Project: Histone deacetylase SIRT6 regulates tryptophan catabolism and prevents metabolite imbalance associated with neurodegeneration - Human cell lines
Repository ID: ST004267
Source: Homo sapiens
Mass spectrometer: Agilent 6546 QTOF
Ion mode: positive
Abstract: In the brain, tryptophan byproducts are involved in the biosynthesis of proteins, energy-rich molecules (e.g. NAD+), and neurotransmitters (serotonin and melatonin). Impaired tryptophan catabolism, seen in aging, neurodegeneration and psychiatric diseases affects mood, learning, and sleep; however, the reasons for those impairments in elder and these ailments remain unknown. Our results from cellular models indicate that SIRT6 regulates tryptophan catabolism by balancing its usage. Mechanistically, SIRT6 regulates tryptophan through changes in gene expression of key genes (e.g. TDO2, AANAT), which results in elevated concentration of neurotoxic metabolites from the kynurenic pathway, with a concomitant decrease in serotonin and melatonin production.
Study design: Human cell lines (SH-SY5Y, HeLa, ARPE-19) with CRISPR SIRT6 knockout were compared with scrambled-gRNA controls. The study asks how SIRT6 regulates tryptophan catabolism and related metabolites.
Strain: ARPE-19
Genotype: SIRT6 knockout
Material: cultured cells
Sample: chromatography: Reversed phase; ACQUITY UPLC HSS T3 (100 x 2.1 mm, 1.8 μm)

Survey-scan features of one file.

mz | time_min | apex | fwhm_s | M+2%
178.971 | 2.44 | 2.7e4 | 5 | -
261.087 | 2.46 | 9.9e4 | 65 | -
384.088 | 2.46 | 9.0e4 | 6 | -
438.153 | 2.46 | 8.6e4 | 5 | -
189.052 | 2.46 | 5.7e4 | 5 | -
172.096 | 2.46 | 5.1e4 | 5 | -
151.096 | 2.46 | 4.7e4 | 5 | -
406.070 | 2.46 | 3.2e4 | 5 | -
242.938 | 2.46 | 2.6e4 | 6 | -
283.069 | 2.46 | 2.5e4 | 44 | -
220.956 | 2.46 | 2.4e4 | 6 | -
357.212 | 2.46 | 2.3e4 | 5 | -
363.040 | 2.46 | 2.3e4 | 5 | -
119.034 | 2.46 | 2.3e4 | 6 | -
245.136 | 2.46 | 2.1e4 | 5 | -
383.191 | 2.46 | 1.9e4 | 13 | -
307.063 | 2.48 | 1.2e5 | 5 | -
285.082 | 2.48 | 1.1e5 | 5 | -
289.048 | 2.48 | 9.0e4 | 6 | -
221.095 | 2.48 | 7.3e4 | 6 | -
351.022 | 2.48 | 7.0e4 | 6 | -
345.015 | 2.48 | 5.0e4 | 5 | -
323.038 | 2.48 | 3.2e4 | 5 | -
153.040 | 2.48 | 2.8e4 | 6 | -
243.160 | 2.48 | 2.2e4 | 5 | -
172.133 | 2.48 | 2.2e4 | 5 | -
169.985 | 2.48 | 2.2e4 | 45 | -
277.175 | 2.50 | 8.0e4 | 5 | -
145.049 | 2.50 | 6.9e4 | 28 | -
148.004 | 2.50 | 6.9e4 | 68 | -
207.023 | 2.50 | 6.3e4 | 5 | -
163.060 | 2.50 | 5.3e4 | 9 | -
237.086 | 2.50 | 5.3e4 | 5 | -
184.037 | 2.50 | 5.2e4 | 5 | -
313.136 | 2.50 | 4.9e4 | 4 | -
103.039 | 2.50 | 3.9e4 | 8 | -
85.028 | 2.50 | 3.7e4 | 9 | -
209.091 | 2.50 | 3.0e4 | 5 | -
354.126 | 2.50 | 2.9e4 | 4 | -
225.120 | 2.50 | 2.2e4 | 8 | -
279.229 | 2.50 | 2.1e4 | 71 | -
127.050 | 2.50 | 2.0e4 | 5 | -
86.060 | 2.53 | 7.2e4 | 5 | -
245.149 | 2.53 | 4.5e4 | 6 | -
128.070 | 2.53 | 4.2e4 | 8 | -
170.042 | 2.53 | 4.0e4 | 56 | -
322.106 | 2.53 | 3.5e4 | 5 | -
298.114 | 2.53 | 3.3e4 | 6 | -
548.088 | 2.53 | 3.0e4 | 11 | -
192.024 | 2.53 | 2.4e4 | 45 | -
376.171 | 2.53 | 2.2e4 | 8 | -
537.098 | 2.53 | 2.2e4 | 14 | -
162.058 | 2.55 | 1.2e5 | 5 | -
240.120 | 2.55 | 7.1e4 | 5 | -
332.561 | 2.55 | 5.0e4 | 23 | -
262.808 | 2.55 | 2.1e4 | 8 | -
187.057 | 2.55 | 2.0e4 | 5 | -
220.063 | 2.57 | 9.7e4 | 6 | -
180.101 | 2.57 | 7.4e4 | 6 | -
280.128 | 2.57 | 5.1e4 | 6 | -
87.044 | 2.57 | 3.8e4 | 6 | -
157.083 | 2.57 | 3.7e4 | 5 | -
190.107 | 2.57 | 2.8e4 | 5 | -
105.054 | 2.57 | 2.1e4 | 5 | -
459.171 | 2.59 | 1.5e5 | 6 | -
228.977 | 2.59 | 1.5e5 | 5 | -
472.239 | 2.59 | 1.2e5 | 6 | -
372.083 | 2.59 | 1.2e5 | 6 | -
149.020 | 2.59 | 9.1e4 | 6 | -
266.933 | 2.59 | 7.5e4 | 5 | -
503.135 | 2.59 | 6.5e4 | 6 | -
127.038 | 2.59 | 6.4e4 | 11 | -
143.068 | 2.59 | 5.7e4 | 6 | -
308.917 | 2.59 | 5.7e4 | 5 | -
206.995 | 2.59 | 4.6e4 | 5 | -
394.064 | 2.59 | 3.1e4 | 5 | -
497.127 | 2.59 | 2.8e4 | 5 | -
202.118 | 2.59 | 2.3e4 | 6 | -
310.914 | 2.59 | 2.2e4 | 5 | -
204.032 | 2.59 | 2.1e4 | 5 | -
470.138 | 2.59 | 2.1e4 | 6 | -
525.117 | 2.59 | 1.9e4 | 5 | -
129.066 | 2.61 | 2.4e4 | 6 | -
360.139 | 2.61 | 2.0e4 | 8 | -
96.044 | 2.61 | 1.9e4 | 5 | -
454.181 | 2.63 | 7.7e4 | 6 | -
211.105 | 2.63 | 4.2e4 | 6 | -
382.121 | 2.63 | 3.1e4 | 8 | -
150.022 | 2.63 | 2.8e4 | 6 | -
203.081 | 2.65 | 9.3e4 | 6 | -
184.058 | 2.65 | 5.5e4 | 6 | -
243.073 | 2.65 | 5.1e4 | 6 | -
483.991 | 2.65 | 3.8e4 | 61 | -
162.076 | 2.65 | 3.1e4 | 6 | -
233.099 | 2.65 | 2.6e4 | 9 | -
265.056 | 2.65 | 2.2e4 | 5 | -
265.111 | 2.65 | 2.1e4 | 54 | -
312.120 | 2.67 | 7.2e4 | 5 | -
218.981 | 2.67 | 7.0e4 | 5 | -
198.052 | 2.67 | 5.9e4 | 5 | -
451.093 | 2.67 | 5.5e4 | 6 | -
294.154 | 2.67 | 5.4e4 | 5 | -
126.022 | 2.67 | 4.2e4 | 60 | -
296.089 | 2.67 | 3.9e4 | 5 | -
181.026 | 2.67 | 3.3e4 | 5 | -
98.919 | 2.67 | 3.3e4 | 43 | -
212.091 | 2.67 | 2.6e4 | 6 | -
176.128 | 2.67 | 2.6e4 | 6 | -
394.127 | 2.67 | 2.0e4 | 6 | -
233.112 | 2.67 | 1.9e4 | 9 | -
104.107 | 2.69 | 1.0e5 | 68 | -
201.073 | 2.69 | 9.4e4 | 6 | -
282.119 | 2.69 | 8.7e4 | 5 | -
296.121 | 2.69 | 8.1e4 | 6 | -
269.113 | 2.69 | 4.3e4 | 6 | -
140.903 | 2.69 | 3.9e4 | 38 | -
247.101 | 2.69 | 2.9e4 | 6 | -
312.095 | 2.69 | 2.8e4 | 6 | -
274.139 | 2.69 | 2.1e4 | 5 | -
198.862 | 2.69 | 1.9e4 | 38 | -
290.134 | 2.69 | 1.9e4 | 6 | -
326.145 | 2.71 | 1.1e5 | 5 | -
82.945 | 2.71 | 7.4e4 | 43 | -
144.065 | 2.71 | 7.4e4 | 8 | -
138.906 | 2.71 | 6.0e4 | 39 | -
263.096 | 2.71 | 5.5e4 | 6 | -
166.047 | 2.71 | 5.4e4 | 6 | -
120.065 | 2.71 | 3.3e4 | 73 | -
589.920 | 2.71 | 2.2e4 | 44 | -
298.114 | 2.73 | 1.0e5 | 6 | -
96.922 | 2.73 | 6.8e4 | 50 | -
595.929 | 2.73 | 4.4e4 | 40 | -
320.095 | 2.73 | 3.4e4 | 5 | -
137.071 | 2.73 | 2.4e4 | 51 | -
152.056 | 2.73 | 1.8e4 | 5 | -
144.047 | 2.76 | 5.5e4 | 5 | -
226.068 | 2.78 | 3.3e4 | 5 | -
151.035 | 2.78 | 3.2e4 | 53 | -
352.111 | 2.78 | 2.9e4 | 6 | -
204.086 | 2.78 | 2.5e4 | 8 | -
330.129 | 2.78 | 2.2e4 | 6 | -
90.976 | 2.80 | 7.7e4 | 44 | -
201.069 | 2.80 | 3.9e4 | 4 | -
169.047 | 2.80 | 3.8e4 | 5 | -
310.139 | 2.82 | 1.3e5 | 6 | -
240.084 | 2.82 | 1.2e5 | 6 | -
210.196 | 2.82 | 7.6e4 | 6 | -
200.091 | 2.82 | 4.9e4 | 6 | -
256.058 | 2.82 | 2.5e4 | 6 | -
114.060 | 2.82 | 2.4e4 | 60 | -
218.102 | 2.82 | 2.3e4 | 8 | -
332.121 | 2.82 | 2.2e4 | 8 | -
253.118 | 2.84 | 1.3e5 | 8 | -
241.079 | 2.84 | 1.1e5 | 6 | -
137.045 | 2.84 | 8.0e4 | 6 | -
175.086 | 2.84 | 7.3e4 | 6 | -
283.103 | 2.84 | 6.5e4 | 6 | -
372.083 | 2.84 | 6.1e4 | 6 | -
294.144 | 2.84 | 5.8e4 | 5 | -
305.085 | 2.84 | 5.5e4 | 6 | -
350.100 | 2.84 | 3.8e4 | 6 | -
157.047 | 2.84 | 3.5e4 | 6 | -
257.053 | 2.84 | 3.5e4 | 6 | -
688.154 | 2.84 | 3.4e4 | 6 | -
378.094 | 2.84 | 3.3e4 | 6 | -
710.136 | 2.84 | 3.1e4 | 6 | -
321.059 | 2.84 | 2.6e4 | 6 | -
275.100 | 2.84 | 2.0e4 | 8 | -
125.986 | 2.84 | 1.9e4 | 43 | -
573.947 | 2.86 | 7.9e4 | 49 | -
385.219 | 2.86 | 2.6e4 | 8 | -
344.581 | 2.86 | 2.5e4 | 6 | -
172.042 | 2.88 | 7.6e4 | 8 | -
190.053 | 2.88 | 2.6e4 | 8 | -
625.004 | 2.88 | 2.4e4 | 61 | -
247.111 | 2.88 | 2.3e4 | 6 | -
220.063 | 2.90 | 5.8e4 | 8 | -
378.132 | 2.90 | 3.7e4 | 6 | -
233.149 | 2.90 | 1.8e4 | 6 | -
177.102 | 2.92 | 1.6e5 | 6 | -
160.075 | 2.92 | 7.8e4 | 9 | -
491.086 | 2.92 | 4.5e4 | 8 | -
229.154 | 2.92 | 3.1e4 | 8 | -
250.093 | 2.94 | 1.3e5 | 6 | -
429.245 | 2.94 | 7.3e4 | 6 | -
380.148 | 2.94 | 7.0e4 | 6 | -
497.115 | 2.94 | 2.5e4 | 6 | -
628.900 | 2.94 | 2.3e4 | 40 | -
508.106 | 2.94 | 2.0e4 | 5 | -
168.102 | 2.94 | 2.0e4 | 6 | -
236.073 | 2.96 | 8.5e4 | 6 | -
267.133 | 2.96 | 7.5e4 | 6 | -
235.111 | 2.96 | 5.6e4 | 6 | -
203.139 | 2.96 | 5.2e4 | 6 | -
471.139 | 2.96 | 4.8e4 | 6 | -
577.245 | 2.96 | 4.1e4 | 6 | -
269.110 | 2.96 | 3.9e4 | 8 | -
493.121 | 2.96 | 2.1e4 | 5 | -
199.057 | 2.96 | 1.9e4 | 6 | -
186.112 | 2.98 | 1.1e5 | 6 | -
